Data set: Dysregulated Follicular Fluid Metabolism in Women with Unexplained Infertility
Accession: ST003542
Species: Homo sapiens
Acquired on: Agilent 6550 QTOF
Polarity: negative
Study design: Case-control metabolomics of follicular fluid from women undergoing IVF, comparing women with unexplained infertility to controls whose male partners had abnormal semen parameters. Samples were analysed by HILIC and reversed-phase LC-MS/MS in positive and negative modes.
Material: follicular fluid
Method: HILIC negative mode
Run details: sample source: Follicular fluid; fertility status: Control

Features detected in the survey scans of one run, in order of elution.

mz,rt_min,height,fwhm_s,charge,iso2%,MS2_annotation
166.9237,0.18,1.3e3,7,-,-,
145.9295,0.28,1.4e3,30,-,-,
133.0081,0.35,2.0e3,28,-,-,
161.8476,0.51,1.8e3,9,-,-,
174.0388,0.53,1.3e3,25,-,-,
159.8591,0.59,1.4e3,18,-,-,
158.9773,0.67,1.7e4,16,1,-,
677.0867,0.67,6.3e3,8,-,-,
170.9429,0.67,3.7e3,10,-,-,
242.9418,0.67,3.3e3,20,-,-,
228.9611,0.67,1.4e3,18,-,-,
578.8670,0.74,1.3e4,17,1,32,
646.8523,0.74,9.2e3,17,-,-,
714.8397,0.74,7.9e3,17,-,-,
782.8266,0.74,6.2e3,17,-,-,
850.8153,0.74,4.7e3,19,-,-,
331.1263,0.74,4.5e3,12,-,-,
986.7926,0.74,3.6e3,19,-,-,
716.8388,0.74,3.3e3,12,-,-,
648.8501,0.74,3.3e3,19,-,-,
114.9882,0.74,3.2e3,27,-,-,
430.9235,0.74,3.0e3,12,-,-,
498.9136,0.74,2.6e3,12,-,-,
784.8276,0.74,2.4e3,19,-,-,
566.9004,0.74,2.4e3,19,-,-,
730.8160,0.74,1.4e3,19,-,-,
295.1506,0.79,3.1e5,17,1,-,
656.8846,0.79,1.4e5,25,1,-,
191.1028,0.79,8.3e4,19,-,-,
341.1552,0.79,2.8e4,19,-,-,
395.2131,0.79,2.3e4,17,-,-,
174.0761,0.79,1.2e4,12,-,-,
883.8398,0.79,2.3e3,15,-,-,
917.8353,0.79,1.9e3,12,-,-,
959.8173,0.79,1.7e3,15,-,-,
849.8467,0.79,1.7e3,15,-,-,
935.8406,0.79,1.5e3,15,-,-,
588.8976,0.87,2.5e5,25,1,3,
724.8718,0.87,1.1e5,25,-,-,
792.8593,0.87,9.1e4,25,1,-,
860.8464,0.87,8.0e4,20,1,4,
928.8341,0.87,7.4e4,25,1,-,
996.8213,0.87,6.5e4,25,1,4,
894.8392,0.87,3.9e4,15,1,-,
962.8272,0.87,3.8e4,15,1,-,
826.8516,0.87,3.3e4,15,1,-,
758.8639,0.87,2.5e4,15,1,-,
690.8769,0.87,1.6e4,15,-,-,
672.8572,0.87,1.6e4,25,-,-,
970.8135,0.87,1.5e4,15,1,-,
740.8448,0.87,1.3e4,20,-,-,
997.3230,0.87,1.2e4,15,2,-,
963.3280,0.87,1.2e4,15,-,-,
868.8320,0.87,1.2e4,15,1,-,
895.3397,0.87,1.1e4,15,2,-,
861.3458,0.87,1.1e4,15,2,-,
834.8370,0.87,9.8e3,15,1,-,
827.3547,0.87,9.0e3,15,2,-,
145.0967,0.87,7.9e3,15,-,-,
793.3585,0.87,7.8e3,15,2,-,
759.3652,0.87,6.9e3,15,2,-,
725.3712,0.87,5.8e3,15,1,-,
974.1579,0.87,5.0e3,15,-,-,
997.1619,0.87,4.8e3,15,-,-,
154.0605,0.87,4.7e3,25,-,-,
698.8639,0.87,4.5e3,15,1,-,
951.4938,0.87,4.5e3,15,-,-,
691.3767,0.87,3.8e3,15,-,-,
726.8732,0.87,3.8e3,20,-,-,
974.4894,0.87,3.3e3,15,-,-,
979.4800,0.87,2.8e3,15,-,-,
978.7997,0.87,2.8e3,15,1,-,
173.1022,0.87,2.3e3,15,-,-,
997.4870,0.87,2.2e3,15,-,-,
934.1594,0.87,2.0e3,15,-,-,
674.8545,0.87,1.9e3,15,-,-,
974.8243,0.87,1.9e3,15,-,-,
742.8444,0.87,1.5e3,15,-,-,
980.1498,0.87,1.3e3,15,-,-,
957.1551,0.87,1.3e3,15,-,-,
906.5079,0.87,1.3e3,15,-,-,
316.9477,0.94,4.4e5,25,1,2,
248.9601,0.94,4.0e5,25,1,1,
384.9352,0.94,3.3e5,25,1,2,
452.9226,0.94,2.8e5,25,1,3,
112.9851,0.94,2.7e5,25,1,-,
520.9100,0.94,2.4e5,25,1,3,
180.9721,0.94,8.7e4,25,1,-,
604.8692,0.94,2.0e4,25,1,12,
536.8823,0.94,1.7e4,20,-,-,
936.8184,0.94,1.4e4,15,1,-,
902.8265,0.94,1.4e4,15,1,-,
468.8949,0.94,1.3e4,20,-,-,
929.3338,0.94,1.2e4,15,2,-,
808.8313,0.94,1.1e4,20,1,14,
800.8448,0.94,9.2e3,15,1,-,
944.8058,0.94,8.9e3,20,1,-,
876.8182,0.94,8.9e3,20,1,-,
400.9068,0.94,8.2e3,20,-,-,
766.8515,0.94,7.3e3,15,1,-,
332.9195,0.94,6.1e3,20,-,-,
732.8562,0.94,6.0e3,15,-,-,
937.3221,0.94,5.0e3,15,2,-,
971.3147,0.94,4.9e3,15,2,-,
903.3285,0.94,4.1e3,15,2,-,
622.8887,0.94,4.1e3,15,-,-,
869.3328,0.94,3.4e3,15,2,-,
801.3464,0.94,3.2e3,15,2,-,
835.3384,0.94,3.0e3,15,2,-,
602.9102,0.94,2.3e3,15,-,-,
534.9239,0.94,2.2e3,15,-,-,
398.9495,0.94,2.1e3,29,-,-,
466.9355,0.94,2.0e3,15,-,-,
906.1682,0.94,2.0e3,15,-,-,
670.8977,0.94,1.5e3,20,-,-,
901.8448,0.94,1.5e3,15,-,-,
713.0005,0.99,8.4e3,12,-,-,
645.0135,0.99,8.1e3,12,-,-,
237.0911,1.07,1.7e5,17,1,4,
305.0775,1.07,3.3e4,17,1,-,
349.0227,1.07,1.8e4,14,-,-,
417.0106,1.07,1.8e4,14,-,-,
130.0861,1.07,1.3e4,14,-,-,
484.9971,1.07,1.1e4,14,-,-,
116.0707,1.07,1.1e4,14,-,-,
441.0522,1.07,9.4e3,17,-,-,
373.0640,1.07,8.4e3,17,-,-,
131.0814,1.07,4.6e3,31,-,-,
145.0610,1.13,1.5e5,19,-,-,
213.0482,1.13,4.9e4,14,-,-,
164.0705,1.13,1.8e4,14,-,-,
127.0502,1.13,1.6e4,19,-,-,
180.0649,1.13,1.2e4,14,-,-,
113.0231,1.13,1.1e4,14,-,-,
281.0347,1.13,1.0e4,19,-,-,
243.0612,1.13,1.0e4,14,-,-,
203.0186,1.13,7.7e3,17,-,-,
131.0441,1.13,7.3e3,14,-,-,
232.0569,1.13,6.6e3,14,-,-,
186.0372,1.13,6.5e3,19,-,-,
260.9961,1.13,3.0e3,24,-,-,
338.9944,1.13,2.7e3,19,-,-,
406.9820,1.13,2.7e3,17,-,-,
215.0315,1.22,2.1e4,17,-,-,
375.1000,1.22,1.8e4,13,-,-,
124.0063,1.22,1.6e4,17,-,-,
377.0838,1.22,1.4e4,17,-,-,
365.0710,1.22,7.7e3,16,-,-,
187.0708,1.22,7.4e3,13,-,-,
217.0285,1.22,7.2e3,17,-,-,
367.0990,1.22,6.5e3,17,-,-,
151.0248,1.22,4.7e3,13,-,-,
102.9556,1.30,1.3e4,24,-,-,
203.0809,1.30,1.2e4,10,-,-,
104.9526,1.30,4.3e3,24,-,-,
296.8878,1.30,3.9e3,20,-,-,
298.8859,1.30,3.3e3,15,-,-,
228.9010,1.30,2.5e3,15,-,-,
254.9248,1.30,2.4e3,25,-,-,
295.0486,1.30,2.4e3,25,-,-,
244.8952,1.30,1.7e3,26,-,-,
134.8643,1.35,2.3e4,15,-,-,
132.8666,1.35,2.2e4,15,-,-,
136.8616,1.35,8.6e3,15,-,-,
174.9547,1.35,7.7e3,24,-,-,
655.0997,1.35,5.9e3,68,1,-,
677.0851,1.35,4.4e3,31,1,-,
364.8758,1.35,2.4e3,19,-,-,
286.8594,1.35,2.1e3,15,-,-,
164.9558,1.35,1.9e3,19,-,-,
656.1010,1.35,1.6e3,58,-,-,
382.9348,1.40,1.8e3,14,-,-,
224.9780,1.47,2.5e4,27,-,-,
246.9602,1.47,1.8e4,18,-,-,
256.9887,1.47,1.4e4,18,-,-,
226.9753,1.47,8.4e3,33,-,-,
235.0064,1.47,8.4e3,23,-,-,
314.9467,1.47,7.7e3,14,-,-,
189.0014,1.47,4.8e3,18,-,-,
312.8807,1.47,2.8e3,39,-,-,
314.8805,1.47,1.9e3,39,-,-,
225.9783,1.47,1.6e3,16,-,-,
496.9229,1.47,1.5e3,20,-,-,
454.9299,1.47,1.4e3,23,-,-,
340.8956,1.47,1.3e3,20,-,-,
400.9932,1.53,2.5e4,20,1,4,
379.0108,1.53,1.7e4,20,-,-,
633.1156,1.53,9.0e3,95,-,-,
436.9674,1.53,6.1e3,16,-,-,
286.9741,1.53,5.9e3,20,-,-,
166.0121,1.53,5.1e3,23,-,-,
472.9459,1.53,3.6e3,20,1,60,
425.0167,1.53,2.9e3,16,-,-,
438.9635,1.53,2.4e3,16,-,-,
318.9585,1.53,1.6e3,18,-,-,
303.9186,1.53,1.5e3,27,-,-,
532.8997,1.53,1.5e3,20,-,-,
165.0029,1.53,1.4e3,23,-,-,
167.0203,1.59,2.4e6,20,1,1,C5H3N4O3-
357.0307,1.59,5.1e5,20,1,-,
335.0487,1.59,4.0e5,15,1,-,C10H7N8O6-
547.0399,1.59,5.6e4,11,1,-,
737.0495,1.59,4.0e4,15,-,-,
414.9878,1.59,1.8e4,20,1,-,
124.0125,1.59,1.6e4,20,-,-,
604.9962,1.59,6.9e3,16,-,-,
795.0066,1.59,5.2e3,24,-,-,
418.9977,1.59,4.6e3,20,-,-,
408.9700,1.59,3.0e3,15,-,-,
296.9770,1.59,3.0e3,24,-,-,
753.0209,1.59,3.0e3,19,-,-,
183.0145,1.59,2.9e3,20,-,-,
302.8828,1.59,1.9e3,15,-,-,
797.0031,1.59,1.8e3,29,-,-,
492.8949,1.59,1.6e3,15,-,-,
315.8325,1.59,1.3e3,15,-,-,
219.8439,1.66,2.0e4,32,1,68,
172.8293,1.66,1.9e4,33,-,-,
255.8205,1.66,1.3e4,29,-,-,
257.8175,1.66,1.2e4,32,1,34,
223.8353,1.66,3.1e3,79,-,-,
184.8749,1.66,3.0e3,39,-,-,
335.9255,1.66,2.4e3,29,-,-,
371.9038,1.66,2.4e3,25,-,-,
176.8247,1.66,2.4e3,36,-,-,
373.9007,1.66,2.3e3,25,-,-,
171.8312,1.66,2.1e3,91,-,-,
265.8486,1.66,1.4e3,29,-,-,
217.8494,1.66,1.4e3,29,-,-,
178.9766,1.66,1.3e3,44,-,-,
170.8320,1.73,2.3e4,33,-,-,
168.8348,1.73,1.4e4,33,-,-,
174.8269,1.73,8.4e3,29,-,-,
380.0154,1.73,4.7e3,21,-,-,
142.0645,1.73,2.5e3,39,-,-,
134.8642,1.80,1.9e4,26,-,-,
136.8620,1.80,7.6e3,21,-,-,
219.9667,1.80,4.8e3,14,-,-,
103.9186,1.80,4.2e3,144,-,-,
229.9961,1.80,3.8e3,14,-,-,
264.1068,1.88,1.9e4,13,-,-,
192.0862,1.88,1.4e4,13,-,-,
634.1188,1.88,2.2e3,86,1,-,
611.1421,1.96,1.9e4,114,-,-,
103.0388,2.01,1.7e4,13,1,-,
227.9030,2.01,1.1e4,15,1,62,
160.9966,2.01,9.5e3,13,-,-,
171.0251,2.01,8.7e3,13,-,-,
215.0708,2.01,8.1e3,8,-,-,
229.0665,2.01,6.1e3,7,-,-,
162.9934,2.01,3.3e3,13,-,-,
214.0759,2.01,2.5e3,7,-,-,
259.9978,2.01,1.4e3,17,-,-,
192.9343,2.01,1.3e3,9,-,-,
217.0812,2.05,4.1e3,18,-,-,
613.1403,2.05,2.5e3,112,-,-,
245.0919,2.05,1.7e3,157,-,-,
231.8954,2.05,1.6e3,11,-,-,
132.9964,2.07,1.5e3,26,-,-,
222.9691,2.07,1.5e3,20,-,-,
287.9145,2.07,1.3e3,15,-,-,
141.8677,2.09,1.9e3,61,-,-,
795.1762,2.14,2.0e3,104,-,-,
166.9220,2.16,1.7e3,129,-,-,
167.8352,2.16,1.6e3,104,-,-,
308.0967,2.21,4.6e3,9,1,-,
169.8323,2.21,1.9e3,108,-,-,
186.8661,2.24,1.5e3,90,-,-,
164.9261,2.28,4.9e3,127,-,-,
612.1437,2.28,4.7e3,110,-,-,
234.8677,2.29,1.4e3,63,-,-,
161.8465,2.33,1.7e3,113,-,-,
205.8378,2.35,2.8e3,102,1,-,
773.1939,2.36,3.9e3,112,-,-,
170.8898,2.41,1.3e3,22,-,-,
207.8348,2.44,3.1e3,85,-,-,
146.8651,2.47,2.9e3,90,-,-,
154.9261,2.55,6.7e3,31,-,-,
154.8997,2.55,4.4e3,31,-,-,
156.8959,2.56,2.5e3,61,-,-,
175.0408,2.56,2.3e3,84,-,-,
133.0090,2.62,2.3e3,14,-,-,
156.9240,2.64,2.9e3,98,-,-,
216.9258,2.64,1.8e3,48,-,-,
163.8427,2.64,1.5e3,81,-,-,
774.1977,2.73,1.6e3,107,-,-,
178.9769,2.73,1.5e3,36,-,-,
207.9303,2.73,1.3e3,104,-,-,
144.8681,2.75,3.3e3,87,-,-,
228.8506,2.76,1.7e3,94,-,-,
425.0784,2.80,3.1e3,12,1,-,
655.0691,2.80,1.8e3,39,-,-,
633.1242,2.85,4.2e3,33,-,-,
633.0843,2.85,3.6e3,60,-,-,
343.9924,2.86,1.4e3,138,-,-,
154.9259,2.94,7.1e3,37,-,-,
154.8999,2.94,4.3e3,49,-,-,
170.8924,3.00,1.5e3,96,-,-,
228.8486,3.00,1.3e3,23,-,-,
179.0546,3.02,1.8e3,9,-,-,
156.8971,3.04,2.7e3,34,-,-,
198.9146,3.04,1.5e3,103,-,-,
223.8333,3.07,2.0e3,48,-,-,
159.8587,3.11,1.5e3,89,-,-,
132.0289,3.14,2.7e4,13,1,-,
189.9858,3.14,3.5e3,12,-,-,
211.9671,3.14,2.5e3,12,-,-,
251.9870,3.14,2.2e3,15,-,-,
205.9511,3.14,2.0e3,12,-,-,
115.0018,3.18,1.8e3,19,-,-,
133.0107,3.21,3.8e3,61,-,-,
447.0599,3.30,1.3e4,14,1,11,
425.0791,3.34,5.0e4,14,1,10,
469.0429,3.34,3.9e3,14,-,-,
463.0279,3.34,1.7e3,17,-,-,
458.0887,3.34,1.4e3,13,-,-,
207.9298,3.42,1.3e3,14,-,-,
519.1842,3.52,2.0e3,14,1,-,
198.8065,3.62,3.4e3,319,-,-,
448.1483,3.67,1.9e3,16,1,-,
207.9303,3.70,1.4e3,20,-,-,
199.8035,3.81,6.9e4,333,-,-,
133.0118,3.82,2.3e3,79,-,-,
178.9760,3.82,1.3e3,59,-,-,
195.8098,3.90,1.3e5,332,-,-,
132.9962,3.97,1.6e3,11,-,-,
154.9236,4.02,2.0e3,18,-,-,
157.8611,4.09,3.6e3,56,-,-,
198.9222,4.13,1.3e3,30,-,-,
208.9814,4.16,2.2e3,6,-,-,
208.9535,4.16,2.0e3,9,-,-,
274.1025,4.18,3.3e4,16,1,2,C10H16N3O6-
296.0846,4.18,7.2e3,18,1,-,
256.0918,4.18,4.1e3,16,1,-,
145.0599,4.18,3.6e3,19,-,-,
148.9786,4.18,2.1e3,25,-,-,
254.9753,4.18,1.5e3,19,-,-,
146.9804,4.20,5.8e3,25,-,-,
252.9771,4.20,4.2e3,20,-,-,
128.0338,4.21,4.7e3,19,1,-,
186.9132,4.21,2.4e3,19,-,-,
188.9105,4.21,2.2e3,21,-,-,
221.0095,4.23,2.3e3,17,-,-,
232.9725,4.23,2.2e3,12,-,-,
187.0407,4.25,1.6e5,16,1,-,
186.0440,4.25,3.5e4,16,-,-,
201.0359,4.25,2.7e4,15,1,-,
307.0323,4.25,8.9e3,15,1,-,
263.0058,4.25,4.9e3,17,1,-,
231.9651,4.25,4.7e3,15,-,-,
203.0114,4.25,3.4e3,15,-,-,
240.9680,4.25,3.0e3,12,-,-,
242.9652,4.25,1.8e3,14,-,-,
291.0540,4.25,1.5e3,14,1,-,
187.9765,4.25,1.3e3,9,-,-,
244.9635,4.25,1.3e3,11,-,-,
115.0188,4.31,3.2e3,30,-,-,
178.9184,4.31,2.1e3,19,-,-,
218.9804,4.35,3.0e3,31,-,-,
157.0055,4.35,2.0e3,20,-,-,
215.8843,4.40,1.3e3,40,-,-,
122.8928,4.50,3.3e3,62,-,-,
213.8877,4.57,1.9e3,42,-,-,
159.8584,4.59,2.2e3,58,-,-,
124.8899,4.60,1.4e3,60,-,-,
193.8138,4.67,7.6e3,343,-,-,
164.9259,4.67,1.9e3,70,-,-,
125.8720,4.67,1.7e3,62,-,-,
132.9959,4.73,1.3e3,28,-,-,
178.9771,4.75,1.3e3,91,-,-,
201.8004,4.78,1.5e4,337,-,-,
103.0387,4.82,1.2e4,15,-,-,
195.0495,4.84,1.0e4,16,-,-,
200.8036,5.04,1.9e3,291,-,-,
197.8068,5.05,1.5e5,332,-,-,
174.9540,5.19,6.5e3,198,-,-,
195.0486,5.28,1.5e3,16,-,-,
203.7980,5.28,1.4e3,202,-,-,
133.0127,5.33,1.3e3,27,-,-,
117.0540,5.42,5.4e3,18,1,-,
196.8097,5.48,2.8e3,312,-,-,
105.0177,5.52,1.7e3,19,-,-,
135.0279,5.53,5.3e3,21,-,-,
103.9185,5.65,1.4e3,62,-,-,
164.9241,5.71,1.4e3,11,-,-,
164.9258,5.78,1.3e3,57,-,-,
174.0387,5.83,3.3e3,199,-,-,
203.7976,5.88,1.3e3,115,-,-,
257.8172,6.33,5.2e3,120,-,-,
219.8434,6.36,7.0e3,126,-,-,
255.8201,6.38,5.2e3,123,-,-,
221.8403,6.43,4.4e3,129,-,-,
368.0565,6.44,3.4e3,24,1,-,
259.8144,6.47,2.0e3,127,-,-,
607.2630,6.51,8.6e3,54,1,-,
643.2400,6.51,2.8e3,51,-,-,
653.2680,6.52,7.3e3,53,-,-,
654.2714,6.59,3.1e3,55,-,-,
193.0848,6.64,2.1e3,53,-,-,
158.8451,6.72,2.1e3,274,-,-,
